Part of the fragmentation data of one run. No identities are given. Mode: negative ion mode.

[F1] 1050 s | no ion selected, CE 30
59.0118 [70] 112.9916 [48] 126.9848 [20] 129.9847 [20] 145.9744 [20] 154.9749 [20] 156.9914 [50] 161.6925 [10] 165.5772 [10] 169.5573 [10] 170.3178 [10] 171.7105 [10] 172.9719 [20] 175.0035 [20] 179.4726 [10] 181.7303 [10] 187.6060 [10] 202.9916 [77] 204.5769 [10] 205.7300 [10] 217.0096 [100] 218.6857 [10] 228.4204 [10] 230.3406 [10] 230.5336 [10] 232.9899 [20] 235.4108 [10] 242.9653 [20] 254.9000 [30] 266.9249 [10] 271.0115 [10] 273.1751 [10] 273.8994 [10] 280.9205 [10] 299.0121 [10] 338.9995 [20]

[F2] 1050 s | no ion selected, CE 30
59.0167 [88] 87.3335 [25] 112.9840 [25] 115.9681 [25] 127.0083 [38] 144.9761 [25] 145.3894 [12] 146.9492 [25] 157.5992 [12] 159.0070 [25] 159.5469 [12] 159.9558 [25] 160.9516 [25] 160.9983 [50] 161.6761 [12] 161.7245 [12] 170.3010 [12] 173.0006 [25] 173.7185 [12] 173.9862 [25] 174.7142 [12] 176.6470 [12] 178.3280 [12] 179.0183 [25] 188.9716 [25] 189.9667 [25] 191.2618 [12] 202.4870 [12] 202.9912 [88] 208.6409 [25] 217.0078 [100] 242.3185 [12] 242.9652 [25] 319.1958 [12] 360.9832 [25] 365.6430 [25]

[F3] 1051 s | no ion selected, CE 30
59.0167 [60] 112.9840 [40] 116.9909 [40] 121.0119 [40] 134.9430 [40] 141.0043 [40] 144.9868 [60] 145.9862 [40] 146.7302 [20] 147.4298 [20] 150.6417 [20] 159.0110 [40] 160.7266 [20] 162.5481 [20] 164.9248 [40] 166.6149 [20] 167.3027 [20] 167.4668 [20] 173.0170 [40] 173.4929 [20] 174.6305 [20] 180.4081 [20] 185.2514 [20] 188.9716 [40] 191.7534 [20] 192.2545 [20] 202.9678 [80] 204.5314 [40] 217.0020 [100] 238.9355 [40] 334.8345 [20] 335.3211 [20] 341.1977 [20] 344.9565 [20] 345.8510 [20] 436.9104 [40]

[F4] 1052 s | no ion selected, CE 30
59.0143 [100] 112.9840 [62] 115.9644 [25] 129.9401 [38] 130.9735 [25] 141.0202 [50] 142.9614 [25] 146.9914 [38] 156.9829 [38] 159.0031 [25] 164.4695 [12] 173.0091 [25] 174.9448 [25] 174.9897 [50] 175.4609 [12] 175.5281 [12] 182.9674 [25] 186.2970 [12] 188.9635 [25] 192.9710 [25] 196.3106 [12] 202.9929 [38] 205.6117 [12] 206.6768 [12] 215.4731 [12] 217.0100 [62] 218.6673 [12] 219.5491 [12] 224.5755 [12] 225.3265 [12] 239.4158 [12] 248.6759 [12] 248.9012 [25] 250.5087 [12] 270.9797 [12] 277.0131 [12]

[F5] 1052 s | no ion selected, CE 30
59.0124 [100] 112.9856 [38] 126.9950 [25] 137.0166 [25] 145.6340 [12] 145.9287 [25] 145.9671 [50] 156.9805 [50] 157.2093 [12] 157.6069 [12] 159.9638 [25] 160.9755 [25] 163.4305 [12] 164.2580 [12] 171.7602 [12] 177.3133 [12] 183.0061 [25] 188.4583 [12] 188.9611 [38] 189.9693 [38] 195.6359 [12] 205.6668 [12] 207.7080 [12] 216.5723 [12] 217.0110 [38] 218.7144 [12] 219.4271 [12] 229.6009 [12] 231.9772 [38] 320.1595 [12] 320.8966 [12] 343.8365 [12] 345.0737 [12] 345.8974 [12] 353.9759 [12] 582.9639 [25]

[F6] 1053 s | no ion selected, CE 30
59.0113 [75] 78.9599 [25] 102.9596 [38] 112.9885 [38] 116.9259 [25] 130.9444 [25] 141.0252 [38] 150.0625 [25] 150.5328 [12] 156.9821 [50] 160.2445 [12] 160.3168 [12] 160.9800 [25] 169.4911 [12] 173.0316 [38] 178.7427 [12] 180.9237 [25] 183.6066 [12] 186.3753 [12] 189.7570 [12] 189.9667 [25] 196.3014 [12] 198.6356 [12] 202.9875 [100] 205.3032 [12] 213.4030 [12] 217.0163 [38] 219.4463 [12] 238.9500 [25] 248.9565 [25] 270.6456 [12] 278.6201 [12] 293.2954 [12] 309.0057 [12] 402.8999 [25] 462.8945 [25]

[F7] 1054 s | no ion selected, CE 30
59.0166 [100] 78.9682 [29] 112.9837 [100] 127.0083 [43] 128.9529 [29] 147.2144 [14] 149.3684 [14] 149.7794 [14] 154.3686 [14] 156.9872 [43] 161.0085 [29] 161.4022 [14] 163.4708 [14] 170.4086 [14] 171.2290 [14] 172.7505 [14] 173.0063 [71] 174.9951 [29] 188.9762 [29] 189.7656 [14] 190.7106 [14] 196.3636 [14] 202.9886 [91] 205.3301 [14] 217.0153 [71] 221.5261 [14] 234.5938 [14] 293.4433 [29] 326.9237 [14] 327.2556 [14] 329.9675 [14] 331.7777 [14] 334.9027 [14] 348.7928 [14] 348.8979 [14] 352.3431 [14]

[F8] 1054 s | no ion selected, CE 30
59.0120 [64] 103.9594 [29] 114.9802 [29] 127.0118 [57] 141.2605 [14] 144.2677 [14] 147.9461 [29] 156.9829 [43] 159.0069 [29] 161.4345 [14] 162.2814 [14] 169.7472 [14] 171.3533 [14] 173.9818 [29] 174.2539 [14] 174.9932 [86] 175.3013 [14] 189.2773 [14] 189.9667 [29] 201.9645 [29] 202.9897 [57] 217.0058 [100] 220.4616 [14] 250.4580 [14] 257.3784 [14] 268.5641 [14] 290.5223 [14] 298.9583 [29] 302.4656 [14] 343.8138 [14] 347.9059 [14] 348.6629 [14] 366.3804 [14] 374.8509 [14] 375.8553 [14] 379.8119 [14]

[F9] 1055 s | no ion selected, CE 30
59.0182 [100] 112.9864 [39] 141.0119 [14] 156.9832 [43] 158.9852 [29] 160.9938 [21] 168.2470 [7] 171.7188 [7] 173.0087 [14] 173.6766 [7] 174.9406 [14] 175.0119 [14] 179.4980 [7] 180.9745 [14] 181.5253 [7] 188.9689 [29] 190.9168 [14] 196.7369 [7] 197.6183 [7] 202.9759 [29] 203.0157 [14] 205.6668 [7] 206.3488 [7] 210.6238 [7] 216.9990 [29] 218.5733 [7] 219.5963 [7] 227.3870 [7] 248.9560 [14] 260.6740 [7] 271.4803 [7] 318.9136 [7] 319.9214 [7] 346.8666 [7] 346.9356 [7] 810.0190 [14]

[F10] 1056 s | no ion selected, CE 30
59.0163 [100] 112.9901 [100] 115.9612 [60] 118.9882 [40] 127.9367 [40] 130.9409 [40] 132.8741 [40] 154.6287 [20] 156.5820 [20] 162.4267 [20] 168.6833 [20] 174.9969 [60] 175.4104 [20] 187.3712 [20] 187.7276 [20] 202.7223 [20] 202.9873 [80] 206.6498 [20] 216.9974 [60] 218.5359 [20] 219.6810 [20] 221.0313 [40] 225.5550 [20] 227.7312 [20] 240.4471 [20] 242.5057 [20] 354.2488 [20] 354.9416 [20] 356.1127 [20] 364.9863 [20] 368.7486 [20] 368.9065 [20] 370.7868 [20] 375.3763 [20] 375.8922 [20] 376.3843 [20]

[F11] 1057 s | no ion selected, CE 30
59.0148 [100] 78.9597 [17] 112.9878 [42] 127.0060 [25] 131.7947 [8] 132.3703 [8] 132.7352 [8] 142.9614 [17] 145.3817 [8] 146.9914 [17] 150.2298 [8] 156.9846 [25] 159.0151 [17] 159.9593 [17] 160.9861 [25] 175.0032 [17] 180.3230 [8] 180.9834 [17] 184.4670 [8] 185.7177 [8] 188.9721 [33] 194.8874 [17] 204.5583 [8] 216.9982 [42] 217.3755 [8] 222.4422 [8] 231.3811 [8] 234.3909 [8] 268.9116 [17] 276.5604 [8] 291.5186 [8] 342.8861 [8] 349.3269 [8] 349.3722 [8] 392.9079 [17] 529.9149 [17]

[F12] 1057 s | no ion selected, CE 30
59.0142 [100] 112.9817 [31] 130.9663 [15] 144.9802 [23] 147.7610 [8] 147.9578 [31] 148.2625 [8] 151.2260 [8] 156.9823 [38] 157.3047 [8] 159.0027 [15] 166.6149 [8] 173.0195 [23] 174.4213 [8] 174.9951 [15] 182.4833 [8] 186.9943 [15] 189.4343 [8] 189.4693 [8] 202.9974 [15] 205.5390 [8] 217.5530 [8] 218.2825 [8] 221.0221 [15] 221.3284 [8] 221.4792 [8] 227.6649 [8] 242.9556 [15] 309.0506 [8] 311.1706 [8] 314.0087 [8] 317.3245 [15] 318.9252 [8] 326.1211 [8] 336.9708 [8] 842.7662 [15]

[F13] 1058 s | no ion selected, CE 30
59.0164 [100] 112.9804 [43] 127.0062 [29] 130.9518 [43] 142.9686 [37] 156.9925 [43] 159.0002 [43] 172.8170 [29] 173.0191 [43] 180.9834 [29] 182.4833 [14] 182.6889 [14] 184.5788 [14] 186.3576 [14] 187.3803 [14] 188.9806 [43] 189.9538 [29] 192.2979 [14] 192.7467 [14] 202.9845 [43] 203.9968 [29] 210.6699 [14] 211.3978 [14] 217.0092 [43] 218.6204 [14] 227.0235 [29] 233.3914 [14] 233.7021 [14] 240.9679 [29] 254.3359 [14] 256.6262 [14] 256.9667 [29] 279.6273 [14] 331.1239 [29] 375.0026 [29] 382.8828 [29]

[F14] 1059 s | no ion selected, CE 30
59.0146 [100] 108.4806 [17] 112.9837 [33] 118.6255 [17] 123.4448 [17] 124.4683 [17] 127.7575 [17] 130.9916 [33] 134.2074 [17] 139.2034 [17] 140.4853 [17] 141.0044 [33] 142.1963 [17] 142.9610 [33] 146.5152 [17] 146.9760 [33] 156.9767 [83] 158.9848 [50] 173.0091 [33] 174.5216 [17] 174.9532 [33] 182.9809 [33] 202.9840 [67] 216.3670 [17] 216.9990 [67] 232.5506 [17] 235.6730 [17] 255.2369 [33] 261.6164 [17] 305.2719 [17] 314.9289 [17] 316.9590 [17] 319.3783 [17] 324.0287 [17] 332.9345 [17] 374.9714 [33]

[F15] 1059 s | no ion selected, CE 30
59.0178 [100] 130.9477 [17] 142.9719 [17] 158.9950 [25] 164.6240 [8] 171.3120 [8] 173.0110 [25] 178.8741 [17] 180.6125 [8] 181.4655 [8] 186.6434 [8] 188.6758 [8] 188.9655 [25] 198.3770 [8] 200.7141 [8] 201.5595 [8] 204.4858 [8] 204.7490 [8] 217.0052 [42] 218.6398 [8] 223.6833 [8] 226.5278 [8] 232.9801 [17] 233.3428 [8] 242.9652 [17] 256.0067 [8] 257.1548 [8] 261.8224 [8] 262.8690 [8] 262.9821 [8] 268.9900 [8] 277.2136 [8] 284.9200 [8] 285.8199 [8] 288.8615 [8] 951.7523 [17]

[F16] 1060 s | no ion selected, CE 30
59.0147 [100] 118.9912 [14] 127.0031 [14] 134.3544 [7] 141.0218 [29] 141.5319 [7] 142.9704 [21] 143.2946 [7] 144.7402 [7] 156.5501 [7] 156.9787 [14] 158.9950 [14] 160.2845 [7] 167.6228 [7] 173.0215 [14] 174.9529 [21] 174.9993 [21] 175.3686 [7] 178.6754 [7] 178.8577 [14] 186.6952 [7] 190.4566 [7] 195.4410 [7] 202.9774 [21] 204.2867 [7] 214.5797 [7] 216.9962 [21] 217.5068 [7] 311.8876 [7] 316.9009 [7] 321.7955 [7] 341.2567 [7] 362.8691 [7] 380.1199 [7] 394.8734 [7] 397.8899 [7]

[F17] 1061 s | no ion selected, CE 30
59.0157 [100] 61.0919 [18] 99.0132 [18] 104.9536 [18] 114.9701 [27] 126.9349 [18] 127.0097 [18] 141.0141 [27] 142.9761 [27] 143.9516 [18] 144.4353 [9] 145.9635 [18] 158.4838 [9] 159.9997 [18] 163.2522 [9] 164.5344 [9] 166.7375 [9] 173.0152 [27] 173.7020 [9] 174.9824 [27] 176.4954 [9] 176.6805 [9] 178.4799 [9] 180.9834 [18] 192.5708 [9] 194.7150 [9] 197.3953 [9] 215.5102 [9] 216.5533 [9] 217.3008 [9] 259.1210 [9] 270.9171 [9] 271.8991 [9] 276.9718 [9] 296.8801 [9] 534.8557 [18]

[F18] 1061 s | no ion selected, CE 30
59.0165 [100] 73.9494 [25] 102.9567 [25] 114.9463 [25] 116.9364 [25] 127.0062 [25] 141.0272 [38] 154.4159 [12] 160.2845 [12] 160.4053 [12] 168.8357 [25] 170.5409 [12] 170.8312 [25] 171.5029 [12] 173.0142 [50] 173.9571 [25] 176.7144 [12] 178.5907 [12] 181.2948 [12] 186.7040 [12] 191.5252 [12] 197.7341 [12] 204.5676 [12] 206.6862 [12] 210.2740 [12] 211.6736 [12] 217.0042 [38] 300.3301 [12] 318.7652 [12] 324.8735 [12] 325.3531 [12] 328.8740 [12] 332.1003 [12] 333.9536 [12] 344.8366 [12] 348.9467 [12]

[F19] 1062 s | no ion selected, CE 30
59.0111 [100] 78.9599 [20] 96.9610 [20] 112.9903 [20] 125.1837 [10] 126.9950 [20] 132.9837 [20] 138.3818 [10] 138.4713 [10] 142.3703 [10] 144.3210 [10] 156.5344 [10] 156.9823 [50] 157.3524 [10] 157.4160 [10] 158.3961 [10] 174.9618 [20] 178.3874 [10] 186.4010 [10] 188.9802 [40] 193.3546 [10] 214.3945 [10] 273.9719 [10] 280.5501 [10] 282.3044 [10] 290.2756 [10] 296.8351 [10] 299.6920 [10] 301.4517 [10] 316.9472 [10] 319.2862 [10] 324.9544 [10] 327.8847 [10] 330.8883 [10] 332.9167 [20] 360.9574 [20]

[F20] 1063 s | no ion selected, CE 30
59.0149 [100] 97.9783 [20] 102.9563 [30] 112.9962 [30] 130.9392 [30] 141.0230 [20] 142.9614 [20] 156.9929 [30] 162.7097 [10] 167.4261 [10] 170.7647 [10] 173.0257 [20] 178.5819 [10] 178.6160 [10] 180.9535 [20] 183.6242 [10] 184.3810 [10] 188.9635 [20] 192.8695 [20] 194.6615 [10] 200.3548 [10] 202.9845 [30] 216.9994 [50] 218.5552 [10] 234.3909 [10] 237.4872 [10] 237.6338 [10] 250.5287 [10] 256.9618 [20] 291.6588 [10] 331.8467 [10] 334.9263 [10] 337.8342 [10] 341.2216 [10] 343.7198 [10] 344.0377 [10]

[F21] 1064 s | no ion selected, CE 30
59.0158 [100] 102.9534 [25] 112.9869 [75] 130.9409 [25] 142.9614 [25] 160.9153 [25] 170.5578 [12] 173.0191 [38] 175.0035 [25] 177.3977 [12] 180.2634 [12] 180.9706 [38] 184.6913 [12] 185.2947 [12] 188.3447 [12] 199.2709 [12] 202.9909 [75] 205.4663 [12] 216.9971 [50] 218.3018 [12] 227.3589 [12] 237.4483 [12] 245.6764 [12] 250.3784 [12] 251.6743 [12] 252.9627 [25] 253.4069 [12] 283.2645 [12] 288.9687 [12] 294.9058 [12] 296.1691 [12] 299.0890 [12] 310.7903 [12] 312.8507 [12] 322.0701 [12] 330.8444 [12]

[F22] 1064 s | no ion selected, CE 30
59.0140 [100] 112.9803 [27] 115.9751 [18] 141.0174 [27] 156.9866 [36] 173.0130 [18] 188.9723 [27] 189.7225 [9] 194.6615 [9] 195.7599 [9] 202.9844 [18] 209.5857 [9] 217.0157 [27] 217.5994 [9] 219.3338 [9] 223.3799 [9] 224.5095 [9] 266.5308 [9] 270.5419 [9] 270.8138 [9] 272.8827 [9] 274.9500 [9] 276.8455 [9] 289.6380 [9] 290.8912 [9] 302.6318 [9] 312.0440 [9] 325.8921 [9] 328.9424 [9] 339.1756 [9] 345.5095 [9] 350.9379 [9] 356.9625 [9] 406.9704 [18] 420.6277 [9] 439.6003 [9]

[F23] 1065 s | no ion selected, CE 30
59.0151 [100] 102.9596 [30] 124.8965 [20] 127.0130 [30] 129.3533 [10] 129.4254 [10] 129.9810 [20] 130.9557 [20] 133.5106 [10] 141.0195 [20] 142.9685 [20] 143.1961 [10] 147.4144 [10] 150.4085 [10] 156.9832 [20] 159.3711 [10] 161.4345 [10] 172.5839 [10] 176.6387 [10] 176.8282 [20] 202.9974 [20] 205.2440 [20] 216.9999 [50] 233.3338 [10] 244.4351 [10] 288.4626 [10] 292.0063 [10] 293.6434 [10] 298.9919 [10] 299.8906 [20] 305.3388 [10] 310.8699 [10] 311.8876 [10] 317.7715 [10] 317.9517 [10] 331.8362 [10]

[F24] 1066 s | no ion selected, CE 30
59.0183 [100] 126.9911 [35] 134.1228 [35] 138.7848 [17] 141.0231 [69] 143.3250 [17] 144.5726 [17] 147.9576 [35] 150.4552 [17] 154.6127 [17] 156.9868 [35] 162.3056 [17] 168.7657 [17] 170.2679 [17] 173.0067 [52] 174.9828 [35] 177.5246 [17] 177.6683 [17] 178.8700 [35] 184.8461 [35] 187.3283 [17] 192.4913 [17] 201.7119 [17] 202.9818 [69] 204.5135 [17] 209.7327 [17] 217.0158 [69] 264.9449 [35] 348.8979 [17] 350.8932 [17] 350.9867 [17] 352.8766 [17] 360.9636 [17] 529.9364 [35] 534.8978 [35] 853.6107 [35]

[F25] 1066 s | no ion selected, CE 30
59.0151 [100] 112.9787 [39] 118.2253 [13] 155.7183 [13] 156.9941 [26] 159.0069 [26] 159.2669 [13] 160.9712 [26] 161.3944 [13] 165.7811 [13] 168.8278 [26] 171.5776 [13] 173.0131 [26] 174.8316 [26] 174.9618 [26] 176.5544 [13] 176.7229 [13] 202.9703 [26] 203.0195 [34] 205.3936 [13] 217.0014 [64] 217.4128 [13] 225.5368 [13] 227.3109 [13] 232.3271 [13] 240.5354 [13] 246.3817 [13] 257.8773 [26] 338.2750 [13] 340.9526 [13] 341.7720 [13] 344.1907 [13] 345.7801 [13] 346.1922 [13] 353.4139 [13] 356.4110 [13]

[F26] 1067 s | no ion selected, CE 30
59.0060 [100] 62.1769 [48] 78.9599 [71] 102.9535 [71] 104.9504 [48] 112.9903 [48] 121.0505 [48] 124.9497 [48] 142.9844 [48] 145.4734 [24] 151.6630 [24] 155.2203 [24] 158.9989 [48] 160.9797 [48] 165.6423 [24] 167.3931 [24] 169.3922 [24] 170.4502 [24] 172.7670 [24] 172.8323 [95] 173.0142 [95] 174.8274 [48] 174.9969 [71] 176.9459 [48] 177.4402 [24] 178.5059 [24] 185.7523 [24] 188.5363 [24] 199.6470 [24] 202.3344 [24] 202.9929 [71] 216.9876 [48] 247.0094 [48] 327.1058 [24] 328.1148 [24] 329.8054 [24]

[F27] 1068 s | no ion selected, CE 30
59.0106 [100] 78.9653 [22] 112.9885 [33] 124.2985 [11] 129.9385 [33] 132.3264 [11] 132.8594 [22] 142.5822 [11] 145.6264 [11] 157.3524 [11] 158.7792 [11] 159.0026 [33] 160.5575 [11] 160.9698 [33] 167.3764 [11] 168.8398 [22] 173.0333 [22] 174.9886 [33] 175.2762 [11] 176.9969 [22] 179.5066 [11] 185.4759 [11] 191.9598 [22] 202.9844 [22] 207.6445 [11] 212.4773 [11] 216.9946 [33] 220.5272 [11] 235.4009 [11] 264.1666 [11] 272.8613 [11] 272.9040 [11] 288.1390 [11] 289.0348 [11] 290.9222 [11] 558.9396 [22]

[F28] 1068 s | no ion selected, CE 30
59.0153 [100] 102.9567 [10] 118.9679 [10] 126.5279 [5] 141.3509 [5] 142.5216 [5] 143.5071 [5] 143.7655 [5] 144.0508 [10] 156.9926 [20] 159.0070 [10] 160.5575 [5] 169.6236 [5] 172.4756 [5] 175.0076 [10] 177.7103 [5] 178.2434 [5] 188.9762 [10] 195.5120 [5] 203.3906 [5] 204.4318 [5] 217.0014 [25] 219.4089 [5] 229.4851 [5] 257.8255 [5] 266.8112 [5] 277.1503 [5] 278.0810 [5] 278.9280 [5] 320.1712 [5] 324.9773 [5] 327.8408 [5] 332.9571 [5] 338.8116 [5] 346.0039 [5] 502.7838 [10]

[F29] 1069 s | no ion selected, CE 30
59.0184 [100] 92.9329 [50] 112.1423 [25] 116.9671 [38] 125.8689 [25] 151.3819 [12] 152.7814 [12] 154.5497 [12] 156.9906 [50] 157.5433 [12] 168.8437 [25] 170.8408 [50] 174.9848 [38] 175.4777 [12] 179.7531 [12] 188.2926 [12] 201.7573 [12] 205.7982 [25] 207.5254 [12] 213.3839 [12] 231.5461 [12] 239.5630 [12] 242.9504 [25] 244.1381 [12] 244.6539 [12] 248.3061 [12] 248.9460 [12] 250.1370 [12] 254.5584 [12] 255.8552 [12] 268.2937 [12] 274.1302 [12] 274.9176 [12] 280.7301 [12] 282.9325 [12] 298.6521 [12]

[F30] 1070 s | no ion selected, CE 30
59.0156 [100] 78.9597 [22] 125.8757 [78] 127.8832 [22] 132.8669 [44] 132.9433 [33] 134.8627 [22] 136.8831 [22] 144.8776 [22] 156.9842 [78] 160.8575 [56] 162.8468 [56] 166.8680 [22] 168.8459 [33] 170.2266 [11] 170.8396 [56] 171.4447 [11] 172.8314 [33] 173.0150 [33] 173.8313 [22] 175.2425 [11] 178.3360 [11] 188.9841 [22] 197.8170 [33] 201.8310 [44] 202.5325 [11] 203.8224 [33] 204.6857 [11] 206.3301 [11] 209.3646 [11] 210.6606 [11] 216.9996 [67] 218.6299 [11] 219.5213 [11] 219.8406 [33] 221.8474 [44]

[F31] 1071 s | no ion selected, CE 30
59.0196 [100] 78.9626 [20] 96.4593 [10] 105.6405 [10] 118.9225 [20] 125.8764 [20] 132.8746 [20] 136.9308 [20] 139.7200 [10] 144.8734 [20] 146.8719 [20] 148.5018 [10] 152.5385 [10] 155.7818 [10] 156.9873 [20] 160.8709 [20] 162.2814 [10] 162.6127 [10] 162.6530 [10] 162.8391 [70] 166.8680 [20] 168.8362 [40] 172.8337 [86] 173.0164 [40] 174.8293 [30] 174.9943 [50] 176.8202 [20] 190.9159 [20] 192.9545 [20] 201.8386 [20] 202.9994 [30] 203.8377 [45] 205.8393 [20] 217.0015 [20] 219.8502 [30] 261.0536 [20]

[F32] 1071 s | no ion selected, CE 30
59.0131 [100] 92.9353 [36] 94.9275 [18] 134.7627 [18] 155.7895 [9] 156.9925 [27] 159.2270 [9] 159.4191 [9] 160.2286 [9] 162.8514 [18] 169.6562 [9] 172.7005 [9] 173.0144 [45] 174.9993 [27] 178.5734 [9] 184.3465 [9] 195.4229 [9] 202.7399 [9] 204.5676 [9] 209.5030 [9] 215.5194 [9] 217.0087 [27] 224.4802 [9] 244.9698 [18] 308.7934 [9] 315.7617 [9] 329.8977 [9] 341.1270 [9] 343.2381 [9] 350.1203 [9] 354.8338 [9] 363.8469 [9] 375.8670 [9] 377.7282 [9] 386.9382 [9] 468.9177 [18]

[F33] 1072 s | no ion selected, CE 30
59.0156 [100] 92.9243 [17] 119.0432 [17] 130.9517 [17] 136.2348 [8] 142.9610 [17] 149.6010 [8] 152.7971 [8] 153.4601 [17] 155.7344 [8] 156.9763 [42] 165.6261 [8] 166.7047 [8] 167.5574 [8] 170.5162 [8] 170.7484 [8] 173.0087 [17] 174.2704 [8] 174.6805 [8] 174.9969 [25] 179.3454 [8] 188.9587 [17] 189.7570 [8] 190.2724 [8] 202.9929 [25] 217.0158 [17] 346.9718 [8] 350.9503 [8] 351.3195 [8] 352.2101 [8] 352.8423 [8] 356.8315 [8] 363.8123 [8] 369.2865 [8] 371.1515 [8] 376.8149 [8]

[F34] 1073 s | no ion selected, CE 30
59.0168 [100] 59.5872 [20] 102.9664 [20] 112.9971 [20] 116.9846 [20] 141.0230 [20] 142.9493 [20] 147.5915 [10] 148.3165 [10] 148.6178 [10] 151.4053 [10] 151.6864 [10] 156.9836 [50] 161.5795 [10] 163.2439 [10] 170.8341 [40] 173.0173 [20] 175.0018 [30] 177.6171 [10] 196.4520 [10] 196.6748 [10] 217.0067 [40] 222.3488 [10] 222.7172 [10] 228.3255 [10] 230.3024 [10] 360.9761 [10] 366.8438 [20] 377.3440 [10] 382.2364 [10] 382.8074 [10] 390.4265 [10] 398.9130 [10] 399.0922 [10] 409.2355 [10] 413.1570 [10]

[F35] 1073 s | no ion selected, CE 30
59.0143 [67] 96.9644 [34] 112.9859 [51] 122.4536 [17] 129.2667 [17] 129.6563 [17] 141.0232 [34] 148.7724 [17] 156.9892 [51] 167.7625 [17] 170.8372 [51] 171.4198 [17] 173.0150 [51] 174.8274 [34] 176.9798 [34] 179.3115 [17] 190.3514 [17] 197.6540 [17] 203.0045 [51] 206.7405 [17] 212.6712 [17] 217.0073 [100] 221.6586 [17] 241.3923 [17] 241.5197 [17] 241.7065 [17] 308.9166 [17] 313.8497 [17] 322.8997 [17] 333.6512 [17] 340.9648 [17] 346.9838 [17] 367.3384 [17] 392.7967 [17] 732.8154 [34] 868.7192 [51]

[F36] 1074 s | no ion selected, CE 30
59.0146 [100] 87.0081 [15] 104.9536 [15] 112.9849 [31] 126.9990 [15] 140.5079 [8] 141.0044 [15] 145.2440 [8] 154.6443 [8] 156.2965 [8] 156.9812 [23] 157.6389 [8] 158.3320 [8] 161.4186 [8] 171.4198 [8] 173.0130 [15] 173.3593 [8] 173.7270 [8] 184.4502 [8] 185.6401 [8] 186.4529 [8] 192.8784 [15] 195.6359 [8] 196.5771 [8] 202.9928 [15] 220.8570 [15] 257.9133 [15] 353.7112 [8] 358.9670 [8] 360.9991 [8] 368.2974 [8] 370.8695 [8] 371.8737 [8] 376.9017 [8] 558.9078 [23] 676.7298 [15]

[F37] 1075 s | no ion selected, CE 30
59.0112 [100] 132.9760 [31] 154.2268 [15] 156.9703 [77] 158.9989 [31] 160.6702 [15] 170.4502 [15] 172.3758 [15] 174.0197 [31] 174.5888 [15] 174.9941 [62] 176.5417 [31] 181.4830 [15] 193.2751 [15] 194.7413 [15] 199.7269 [15] 202.9796 [31] 204.4495 [15] 212.6993 [15] 217.0121 [77] 218.7238 [15] 233.4698 [15] 250.4683 [15] 278.9060 [15] 279.2872 [15] 281.1551 [15] 284.8031 [15] 292.7106 [15] 295.1881 [15] 295.9737 [15] 296.8686 [15] 317.9865 [15] 318.9136 [15] 326.4066 [15] 456.8999 [31] 527.2155 [31]

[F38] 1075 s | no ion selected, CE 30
59.0160 [100] 141.0022 [30] 156.9812 [30] 157.6308 [10] 159.4109 [10] 162.3864 [10] 163.7222 [10] 168.5643 [20] 168.8477 [30] 168.9509 [20] 170.4502 [10] 172.4756 [10] 173.0087 [20] 173.5349 [10] 181.2861 [10] 184.6994 [10] 198.4659 [10] 202.4242 [10] 202.9796 [20] 206.3488 [10] 217.0038 [60] 218.4985 [10] 239.7003 [10] 321.2729 [10] 332.8406 [10] 343.8727 [10] 344.3318 [10] 350.8810 [10] 358.9178 [10] 367.9214 [10] 390.2231 [10] 391.3402 [10] 391.8781 [10] 396.8021 [10] 402.9127 [10] 776.5517 [20]

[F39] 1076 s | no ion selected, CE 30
59.0153 [100] 92.9337 [29] 102.9567 [29] 119.0087 [29] 120.7059 [14] 126.6492 [14] 126.6849 [14] 129.6779 [14] 134.2809 [14] 141.0156 [29] 142.9648 [29] 156.9892 [43] 170.9429 [29] 171.3950 [14] 173.0282 [43] 174.2368 [14] 174.9867 [29] 182.6032 [14] 184.6513 [29] 188.9805 [43] 189.2594 [14] 190.2987 [14] 190.3514 [14] 208.6046 [14] 217.0141 [57] 218.3393 [14] 234.4581 [14] 298.9583 [14] 306.9130 [14] 307.7034 [14] 316.1559 [14] 320.7946 [14] 324.8958 [14] 324.9426 [14] 328.1498 [14] 334.7987 [14]

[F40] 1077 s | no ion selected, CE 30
59.0161 [100] 132.6038 [6] 141.4865 [6] 145.3664 [6] 150.4395 [6] 153.5425 [6] 155.5522 [6] 156.9872 [39] 170.2931 [6] 171.7523 [6] 173.0214 [19] 175.0018 [19] 176.0074 [13] 180.5614 [6] 183.5465 [6] 190.6223 [6] 202.9844 [13] 215.4635 [6] 216.9990 [19] 223.4469 [6] 225.3265 [6] 237.6047 [6] 267.1113 [6] 270.8439 [6] 271.0012 [6] 272.8199 [6] 278.9377 [6] 282.0915 [6] 284.9838 [6] 287.0968 [6] 289.6802 [6] 294.9597 [6] 305.1405 [6] 312.8074 [6] 435.8714 [6] 746.5049 [6]

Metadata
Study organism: Drosophila melanogaster
MS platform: Waters Xevo QTofMS
Sample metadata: sex: male; age: 7 days; genotype: wild-type; strain: w1118; organism: Drosophila melanogaster
Title: Metabolomic analysis of lipt2 mutants in drosophila melanogaster
